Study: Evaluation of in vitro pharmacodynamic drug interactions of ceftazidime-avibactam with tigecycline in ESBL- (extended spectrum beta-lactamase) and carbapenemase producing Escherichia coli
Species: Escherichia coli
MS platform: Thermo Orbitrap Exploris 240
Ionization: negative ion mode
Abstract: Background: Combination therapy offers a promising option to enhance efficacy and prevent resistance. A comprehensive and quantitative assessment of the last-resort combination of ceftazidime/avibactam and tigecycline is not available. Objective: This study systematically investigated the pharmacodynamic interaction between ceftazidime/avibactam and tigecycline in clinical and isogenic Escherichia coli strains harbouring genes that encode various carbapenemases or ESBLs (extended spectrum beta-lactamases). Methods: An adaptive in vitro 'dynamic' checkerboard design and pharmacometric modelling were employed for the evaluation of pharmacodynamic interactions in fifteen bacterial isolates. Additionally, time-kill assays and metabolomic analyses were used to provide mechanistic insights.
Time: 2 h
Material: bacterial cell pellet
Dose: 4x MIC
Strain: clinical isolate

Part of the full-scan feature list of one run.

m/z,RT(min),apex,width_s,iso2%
145.0521,0.62,1.2e6,3,-
107.0445,0.62,8.4e5,3,-
130.0412,0.62,7.5e5,3,-
131.0364,0.62,5.7e5,3,-
148.0518,0.62,4.3e5,3,-
147.0678,0.62,3.9e5,3,-
144.0568,0.62,2.9e5,3,-
134.0725,0.62,2.3e5,3,-
135.0677,0.62,8.9e4,4,-
160.9357,0.66,8.7e4,2,-
641.0904,0.66,8.2e4,4,-
637.5350,0.68,2.0e6,4,9
623.5729,0.68,1.6e6,4,13
727.5660,0.68,1.2e6,4,16
567.5107,0.68,8.3e5,3,28
366.3383,0.68,6.8e5,4,-
726.5585,0.68,3.9e5,4,-
581.5264,0.68,3.9e5,4,-
489.2777,0.68,3.8e5,7,-
625.5047,0.68,3.0e5,3,-
697.5557,0.68,2.9e5,3,-
236.1055,0.68,2.9e5,8,-
297.0471,0.68,2.6e5,5,-
166.0406,0.68,2.1e5,3,-
609.5580,0.68,1.8e5,3,-
519.5146,0.68,1.8e5,4,-
609.5217,0.68,1.7e5,3,-
716.5488,0.68,1.3e5,3,-
611.5620,0.68,1.0e5,3,-
109.0408,0.69,2.2e6,3,-
493.4991,0.69,2.2e6,5,11
107.0364,0.69,2.1e6,3,-
145.0521,0.69,1.8e6,3,-
165.0410,0.69,1.8e6,4,-
91.0302,0.69,1.7e6,3,-
535.5460,0.69,1.7e6,4,-
491.4835,0.69,1.6e6,5,-
132.0568,0.69,1.4e6,3,-
313.0786,0.69,1.2e6,6,-
130.0412,0.69,1.2e6,3,-
124.0517,0.69,1.2e6,3,-
171.0678,0.69,1.1e6,3,-
157.0521,0.69,1.1e6,3,-
577.5929,0.69,1.1e6,4,-
120.0568,0.69,1.1e6,3,-
186.0786,0.69,1.0e6,3,-
159.0678,0.69,9.6e5,3,-
133.0521,0.69,9.3e5,3,-
92.0255,0.69,8.6e5,3,-
533.5303,0.69,8.5e5,4,-
118.0412,0.69,8.4e5,4,-
68.0142,0.69,8.3e5,4,-
131.0364,0.69,8.3e5,4,-
163.0627,0.69,7.9e5,3,-
66.0098,0.69,7.9e5,3,-
147.0677,0.69,6.9e5,2,-
148.0518,0.69,6.6e5,4,-
575.5771,0.69,6.6e5,5,-
701.5298,0.69,6.4e5,4,21
82.0299,0.69,6.3e5,3,-
105.0459,0.69,6.2e5,3,-
134.0361,0.69,6.2e5,3,-
435.4210,0.69,5.6e5,5,-
121.0521,0.69,5.4e5,3,-
123.0565,0.69,5.3e5,2,-
116.0255,0.69,5.0e5,4,-
136.0518,0.69,4.7e5,2,-
110.0361,0.69,4.3e5,4,-
122.0361,0.69,4.1e5,4,-
213.0896,0.69,4.1e5,3,-
507.4782,0.69,4.0e5,6,-
173.0834,0.69,4.0e5,4,-
471.4419,0.69,3.6e5,5,-
97.0408,0.69,3.5e5,3,-
184.0630,0.69,3.3e5,2,-
161.0834,0.69,3.3e5,3,-
485.4213,0.69,3.2e5,4,-
177.0783,0.69,3.2e5,3,-
96.0568,0.69,3.2e5,4,-
107.0251,0.69,3.2e5,3,-
617.6238,0.69,3.2e5,4,-
189.0784,0.69,3.2e5,3,-
513.4890,0.69,3.1e5,4,-
200.0943,0.69,3.1e5,3,-
210.0786,0.69,3.1e5,3,-
477.4679,0.69,3.0e5,4,-
95.0251,0.69,2.9e5,3,-
183.0677,0.69,2.9e5,3,-
205.0733,0.69,2.9e5,3,-
313.2861,0.69,2.8e5,3,-
161.0470,0.69,2.8e5,4,-
185.0834,0.69,2.8e5,4,-
442.3904,0.69,2.7e5,3,-
134.0725,0.69,2.7e5,4,-
399.3485,0.69,2.6e5,3,-
555.5357,0.69,2.5e5,4,-
212.0943,0.69,2.5e5,4,-
527.4682,0.69,2.4e5,4,-
571.4970,0.69,2.4e5,4,-
104.0256,0.69,2.3e5,4,-
187.0627,0.69,2.2e5,4,-
216.0891,0.69,2.2e5,3,-
521.5302,0.69,2.0e5,4,-
591.5718,0.69,2.0e5,5,-
338.3067,0.69,1.9e5,3,-
598.5165,0.69,1.9e5,5,-
485.4579,0.69,1.9e5,4,-
525.4527,0.69,1.9e5,2,-
487.4373,0.69,1.9e5,3,-
539.4794,0.69,1.8e5,3,-
252.1004,0.69,1.8e5,3,-
315.0755,0.69,1.7e5,5,-
196.0631,0.69,1.6e5,4,-
384.3488,0.69,1.4e5,3,-
563.5771,0.69,1.4e5,4,-
597.5825,0.69,1.3e5,3,-
370.3333,0.69,1.2e5,3,-
483.4424,0.69,1.1e5,3,-
423.4211,0.70,2.1e6,5,-
449.4367,0.70,2.0e6,5,-
194.9060,0.70,1.8e6,4,-
157.1235,0.70,1.8e6,6,-
465.4680,0.70,1.6e6,4,-
507.5147,0.70,1.1e6,4,-
351.3272,0.70,9.5e5,6,-
396.2185,0.70,8.9e5,5,-
310.2753,0.70,7.6e5,4,-
549.5614,0.70,7.3e5,5,-
428.3748,0.70,6.9e5,5,-
619.6396,0.70,6.4e5,4,-
393.3744,0.70,5.6e5,6,-
591.6084,0.70,5.0e5,4,-
198.0787,0.70,4.8e5,4,-
465.4318,0.70,4.6e5,4,-
421.4055,0.70,4.4e5,6,-
359.3172,0.70,3.9e5,4,-
463.4523,0.70,3.9e5,3,-
437.4368,0.70,3.7e5,5,-
396.3487,0.70,3.6e5,4,-
387.3487,0.70,3.3e5,3,-
412.3800,0.70,3.2e5,5,-
429.3952,0.70,3.0e5,4,-
327.3182,0.70,3.0e5,4,-
441.3951,0.70,2.8e5,5,-
225.0896,0.70,2.6e5,3,-
633.6551,0.70,2.6e5,3,-
549.5252,0.70,2.4e5,4,-
469.3901,0.70,2.2e5,3,-
443.2479,0.70,2.1e5,4,-
296.2595,0.70,2.1e5,4,-
457.3538,0.70,2.0e5,3,-
471.4060,0.70,2.0e5,3,-
441.3589,0.70,2.0e5,4,-
513.4528,0.70,1.9e5,3,-
427.3433,0.70,1.8e5,4,-
501.4527,0.70,1.6e5,3,-
525.4888,0.70,1.4e5,3,-
385.3695,0.70,1.4e5,3,-
352.3228,0.70,1.3e5,3,-
227.1052,0.70,1.3e5,5,-
369.3492,0.70,1.2e5,3,-
419.2302,0.71,1.7e6,6,61
406.2352,0.71,8.1e5,4,-
417.3227,0.71,7.3e5,4,-
412.3436,0.71,6.7e5,6,-
395.3898,0.71,6.6e5,4,-
379.3587,0.71,6.2e5,4,-
67.0302,0.71,4.7e5,6,-
372.3123,0.71,4.5e5,4,-
415.3069,0.71,4.4e5,4,-
661.6864,0.71,3.9e5,2,-
443.3747,0.71,3.2e5,4,-
459.3695,0.71,3.0e5,4,-
479.4835,0.71,2.7e5,5,-
351.2331,0.71,2.7e5,5,-
403.3433,0.71,2.6e5,3,-
429.3590,0.71,2.5e5,4,-
401.3641,0.71,2.4e5,4,-
443.3382,0.71,2.4e5,4,-
136.8633,0.71,2.2e5,9,-
387.3124,0.71,2.2e5,3,-
417.3588,0.71,2.0e5,3,-
220.1469,0.71,2.0e5,4,-
483.4059,0.71,2.0e5,4,-
343.3221,0.71,1.9e5,3,-
580.3305,0.71,1.7e5,5,-
543.4643,0.71,1.7e5,5,-
74.0248,0.71,1.6e5,4,-
353.3430,0.72,1.1e6,6,-
403.2354,0.72,8.5e5,6,-
423.3850,0.72,6.1e5,4,-
401.3279,0.72,5.4e5,3,-
714.5787,0.72,3.1e5,3,-
375.3121,0.72,2.6e5,3,-
453.2357,0.72,2.4e5,3,-
425.4007,0.72,2.3e5,4,-
400.3435,0.72,1.6e5,3,-
301.2751,0.72,1.6e5,3,-
337.3115,0.73,1.8e6,6,-
309.2800,0.73,1.6e6,6,8
221.1548,0.73,1.4e6,6,-
353.2159,0.73,1.3e6,5,-
714.4517,0.73,1.0e6,3,-
453.3953,0.73,9.4e5,5,-
349.2422,0.73,7.7e5,7,-
317.1395,0.73,7.1e5,4,-
247.1703,0.73,6.7e5,4,-
408.2065,0.73,6.6e5,4,-
428.3383,0.73,5.4e5,7,-
320.1617,0.73,5.3e5,3,-
421.2995,0.73,4.5e5,3,-
489.3253,0.73,4.3e5,2,-
345.2286,0.73,4.3e5,9,-
222.1581,0.73,4.2e5,3,-
410.3280,0.73,3.6e5,5,-
333.2288,0.73,3.2e5,3,-
435.3151,0.73,3.2e5,4,-
501.4168,0.73,2.5e5,4,-
262.1814,0.73,2.5e5,3,-
389.2551,0.73,2.5e5,3,-
445.3538,0.73,2.2e5,4,-
409.3690,0.73,2.2e5,4,-
306.1461,0.73,1.7e5,3,-
248.1657,0.74,2.2e6,4,-
410.2219,0.74,2.0e6,4,-
379.2527,0.74,1.7e6,4,-
337.2057,0.74,1.6e6,4,-
658.5162,0.74,1.5e6,4,-
321.2106,0.74,1.3e6,5,-
656.5000,0.74,1.3e6,4,-
255.2223,0.74,1.2e6,4,-
381.2323,0.74,1.2e6,4,-
700.4360,0.74,1.2e6,4,-
167.8368,0.74,1.2e6,3,-
408.2145,0.74,9.2e5,5,-
426.2168,0.74,8.6e5,4,-
425.2581,0.74,7.6e5,6,-
167.1442,0.74,6.6e5,3,-
240.0593,0.74,6.5e5,4,-
365.2369,0.74,4.9e5,6,-
298.1659,0.74,4.4e5,3,-
403.2705,0.74,4.3e5,4,-
295.1663,0.74,4.3e5,6,-
487.3097,0.74,4.2e5,5,-
317.2698,0.74,4.1e5,6,-
246.1500,0.74,4.1e5,4,-
357.3016,0.74,3.7e5,4,-
329.2699,0.74,3.6e5,6,-
417.2507,0.74,3.6e5,9,-
327.2541,0.74,3.5e5,8,-
387.2759,0.74,3.5e5,4,-
388.2250,0.74,3.2e5,6,-
223.1340,0.74,3.1e5,10,-
193.0871,0.75,2.0e6,3,-
223.0285,0.75,2.0e6,4,-
630.4848,0.75,1.9e6,5,-
295.2642,0.75,1.9e6,6,-
377.2369,0.75,1.3e6,4,-
565.5199,0.75,1.1e6,4,-
381.3380,0.75,1.1e6,6,-
309.1745,0.75,9.6e5,3,-
254.1398,0.75,9.0e5,4,-
191.1079,0.75,8.5e5,3,-
567.5358,0.75,8.3e5,4,-
134.8947,0.75,7.8e5,5,-
70.8165,0.75,5.8e5,4,-
389.2915,0.75,5.8e5,8,-
63.8085,0.75,5.8e5,3,-
412.2192,0.75,5.5e5,3,-
301.2382,0.75,4.8e5,7,-
437.2408,0.75,4.6e5,8,-
225.1496,0.75,4.6e5,6,-
291.2179,0.75,3.2e5,7,-
329.2338,0.75,2.9e5,3,-
359.2807,0.75,2.4e5,5,-
116.9072,0.76,2.0e6,11,-
537.4889,0.76,2.0e6,4,-
118.9042,0.76,2.0e6,10,-
351.2213,0.76,1.7e6,5,-
539.5048,0.76,1.5e6,4,-
353.3064,0.76,9.7e5,6,-
120.9013,0.76,7.6e5,9,-
355.3223,0.76,6.7e5,5,-
353.2007,0.76,5.4e5,4,-
563.5044,0.76,5.1e5,4,-
435.2248,0.76,4.4e5,4,-
315.2542,0.76,3.9e5,12,-
341.3062,0.76,3.8e5,9,-
551.5041,0.76,3.8e5,4,-
367.2861,0.76,3.0e5,4,-
395.3537,0.76,2.6e5,6,-
285.1707,0.76,2.6e5,8,-
511.4732,0.77,1.3e6,6,-
249.1496,0.77,1.2e6,4,-
349.2056,0.77,9.9e5,4,-
535.4730,0.77,9.6e5,4,-
136.8918,0.77,4.7e5,6,-
776.5505,0.77,4.1e5,6,-
383.3536,0.77,3.6e5,8,-
361.2235,0.77,3.6e5,9,-
347.2078,0.77,3.4e5,4,-
337.2754,0.77,3.4e5,4,-
337.1849,0.77,3.1e5,8,-
339.2906,0.78,1.2e6,7,-
628.4686,0.78,8.3e5,6,-
275.2228,0.78,4.9e5,7,-
225.1133,0.78,4.8e5,8,-
137.0245,0.78,4.5e5,4,-
195.0775,0.78,4.1e5,6,-
359.2441,0.78,2.7e5,7,-
237.1498,0.78,2.2e5,5,-
219.1755,0.78,2.1e5,7,-
509.4575,0.79,1.4e6,5,-
201.0139,0.79,8.2e5,5,-
461.2941,0.79,5.6e5,7,-
507.4418,0.79,5.3e5,4,-
281.1827,0.79,5.3e5,6,-
251.2018,0.79,5.2e5,3,-
313.2749,0.79,5.0e5,6,-
303.1812,0.79,3.8e5,8,-
375.2029,0.79,3.7e5,6,-
405.2134,0.79,3.4e5,4,-
417.2121,0.79,2.2e5,7,-
761.5331,0.81,9.5e5,8,-
255.2451,0.81,6.7e5,5,-
233.0820,0.81,5.8e5,5,-
325.2385,0.81,4.6e5,6,-
731.4859,0.81,3.6e5,5,-
286.2024,0.81,2.2e5,4,-
717.4704,0.82,1.9e6,6,-
277.1845,0.82,1.4e6,3,-
722.5047,0.82,9.7e5,6,-
283.2279,0.82,9.1e5,6,-
295.2278,0.82,7.5e5,6,-
197.1184,0.82,5.6e5,5,-
278.2206,0.82,5.0e5,5,-
80.0553,0.82,4.5e5,5,-
82.8344,0.82,3.2e5,6,-
85.9490,0.82,2.1e5,9,-
79.9438,0.83,1.2e6,6,-
211.1704,0.83,1.1e6,6,-
665.4393,0.83,9.5e5,5,-
83.0584,0.83,9.0e5,7,-
759.5172,0.83,8.2e5,7,-
301.1657,0.83,6.4e5,8,-
705.4704,0.83,5.6e5,6,-
283.1551,0.83,5.3e5,6,-
169.0872,0.83,4.2e5,7,-
149.0609,0.83,3.3e5,4,-
333.2280,0.83,3.0e5,4,-
359.2079,0.83,2.8e5,2,-
301.2021,0.83,2.6e5,6,-
379.2342,0.83,2.5e5,2,-
277.1805,0.84,9.3e5,2,-
99.0452,0.84,6.5e5,6,-
321.1920,0.84,5.3e5,4,-
285.2434,0.84,4.5e5,4,-
267.1965,0.84,4.4e5,2,-
285.1342,0.84,4.1e5,6,-
247.1915,0.84,4.0e5,3,-
287.1863,0.84,3.8e5,9,-
287.1499,0.84,3.5e5,4,-
771.5174,0.84,3.3e5,4,-
83.1699,0.84,3.2e5,7,-
245.1395,0.84,2.9e5,5,-
273.1345,0.84,2.2e5,4,-
71.0139,0.84,1.7e5,7,-
329.1603,0.84,1.4e5,3,-
113.0609,0.85,1.6e6,4,-
271.2279,0.85,1.5e6,4,-
305.1606,0.85,1.2e6,3,-
195.1391,0.85,7.6e5,4,-
321.1555,0.85,7.1e5,3,-
313.2385,0.85,4.1e5,7,-
137.0609,0.85,3.5e5,4,-
421.2449,0.85,3.4e5,6,-
251.1289,0.85,3.3e5,4,-
329.2335,0.85,3.3e5,4,-
261.1495,0.85,3.0e5,6,-
139.0766,0.85,2.7e5,3,-
305.2334,0.85,2.7e5,4,-
303.1449,0.85,2.5e5,3,-
243.1238,0.85,2.4e5,4,-
263.1499,0.85,1.8e5,3,-
393.2136,0.85,1.3e5,3,-
155.0715,0.86,1.9e6,4,-
241.1082,0.86,1.1e6,3,-
249.1496,0.86,1.1e6,3,-
311.1864,0.86,8.7e5,3,-
241.1810,0.86,8.2e5,3,-
363.2030,0.86,7.9e5,5,-
183.1391,0.86,7.7e5,5,-
379.1978,0.86,6.0e5,4,-
243.1965,0.86,5.5e5,3,-
277.1445,0.86,5.3e5,3,-
253.1811,0.86,4.5e5,3,-
317.1606,0.86,4.4e5,7,-
289.1656,0.86,4.3e5,3,-
195.1027,0.86,4.3e5,3,-
224.1656,0.86,4.2e5,2,-
